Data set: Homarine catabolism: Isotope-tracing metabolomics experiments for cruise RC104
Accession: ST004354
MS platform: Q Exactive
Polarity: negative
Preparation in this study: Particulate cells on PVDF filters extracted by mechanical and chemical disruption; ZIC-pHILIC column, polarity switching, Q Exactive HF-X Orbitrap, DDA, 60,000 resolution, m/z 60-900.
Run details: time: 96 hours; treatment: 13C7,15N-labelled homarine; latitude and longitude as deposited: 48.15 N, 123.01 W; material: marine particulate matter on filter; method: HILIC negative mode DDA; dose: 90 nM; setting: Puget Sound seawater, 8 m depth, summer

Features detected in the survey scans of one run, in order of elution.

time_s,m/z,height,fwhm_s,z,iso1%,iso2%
333,68.013,5.0e4,12,-,-,-
333,65.997,3.8e4,17,-,-,-
333,66.008,2.4e4,21,-,-,-
333,93.008,1.9e4,23,-,-,-
333,113.034,1.7e4,14,-,-,-
333,235.953,1.5e4,24,-,-,-
336,112.050,2.3e4,22,-,-,-
336,253.083,1.4e4,18,-,-,-
337,133.051,4.1e4,10,-,-,-
337,163.061,3.4e4,11,-,-,-
337,97.039,3.0e4,20,-,-,-
337,146.071,2.0e4,24,-,-,-
337,135.066,1.4e4,20,-,-,-
340,112.984,1.7e4,33,-,-,-
340,125.899,1.7e4,24,-,-,-
340,294.179,1.4e4,14,-,-,-
340,212.361,1.4e4,9,-,-,-
340,157.011,1.3e4,17,-,-,-
341,145.051,6.4e4,10,-,-,-
341,133.051,3.1e4,5,-,-,-
341,257.150,2.0e4,56,-,-,-
343,211.066,1.4e4,28,-,-,-
344,166.017,2.0e4,28,-,-,-
344,113.023,1.5e4,35,-,-,-
344,188.938,1.4e4,25,-,-,-
345,132.055,1.1e5,19,-,-,-
345,171.067,3.7e4,12,-,-,-
345,215.837,2.4e4,55,-,-,-
345,292.192,1.9e4,73,-,-,-
345,90.008,1.9e4,17,-,-,-
345,186.958,1.7e4,37,-,-,-
345,212.025,1.6e4,58,-,-,-
345,212.123,1.4e4,58,-,-,-
346,61.036,4.1e4,20,-,-,-
346,211.786,1.4e4,26,-,-,-
348,61.115,9.4e4,10,-,-,-
348,188.904,1.4e4,19,-,-,-
349,61.016,6.9e4,17,-,-,-
351,152.037,1.6e4,10,-,-,-
352,61.984,2.9e4,34,-,-,-
352,61.026,1.8e4,13,-,-,-
354,82.028,8.6e4,6,-,-,-
354,65.013,6.7e4,5,-,-,-
354,145.051,5.8e4,5,-,-,-
354,65.997,3.6e4,17,-,-,-
354,74.023,1.7e4,17,-,-,-
354,175.062,1.3e4,15,-,-,-
356,141.018,5.7e4,32,-,-,-
356,188.059,1.5e4,14,-,-,-
358,212.132,3.4e4,19,-,-,-
360,61.115,6.8e4,7,-,-,-
360,227.201,2.6e4,41,-,-,-
360,325.184,2.6e4,63,-,-,-
360,104.927,2.3e4,78,-,-,-
360,171.102,1.4e4,19,-,-,-
361,61.115,6.7e4,14,-,-,-
361,149.060,1.9e4,54,-,-,-
364,110.023,1.6e4,61,-,-,-
365,211.999,1.9e4,16,-,-,-
365,355.187,1.6e4,40,-,-,-
365,297.152,1.3e4,15,-,-,-
367,145.051,9.4e4,5,-,-,-
367,133.051,5.5e4,5,-,-,-
367,143.056,4.3e4,23,-,-,-
367,171.067,4.2e4,13,-,-,-
367,212.132,3.6e4,22,-,-,-
367,302.025,3.4e4,6,-,-,-
367,90.008,2.8e4,12,-,-,-
367,61.003,2.2e4,53,-,-,-
367,121.039,1.9e4,14,-,-,-
367,61.026,1.9e4,36,-,-,-
367,180.066,1.8e4,31,-,-,-
367,328.045,1.6e4,20,-,-,-
367,156.995,1.5e4,26,-,-,-
368,157.086,2.0e4,12,-,-,-
369,61.036,4.0e4,15,-,-,-
371,61.017,7.8e4,12,-,-,-
371,194.030,3.5e4,24,-,-,-
371,143.063,1.9e4,22,-,-,-
371,125.898,1.5e4,47,-,-,-
372,211.911,3.8e4,17,-,-,-
372,309.112,1.9e4,30,-,-,-
372,61.004,1.3e4,24,-,-,-
373,141.000,7.6e4,24,-,-,-
373,92.049,6.1e4,49,-,-,-
373,244.130,2.2e4,56,-,-,-
373,188.059,1.9e4,16,-,-,-
375,61.115,9.0e4,5,-,-,-
375,244.065,2.1e4,29,-,-,-
376,65.013,8.6e4,5,-,-,-
376,136.050,6.9e4,5,-,-,-
376,133.051,5.7e4,9,-,-,-
376,147.066,5.1e4,8,-,-,-
376,121.051,4.6e4,8,-,-,-
376,131.035,4.4e4,16,-,-,-
376,307.061,2.8e4,20,-,-,-
376,189.077,2.3e4,8,-,-,-
376,107.037,2.0e4,16,-,-,-
376,198.078,1.9e4,10,-,-,-
376,265.157,1.4e4,12,-,-,-
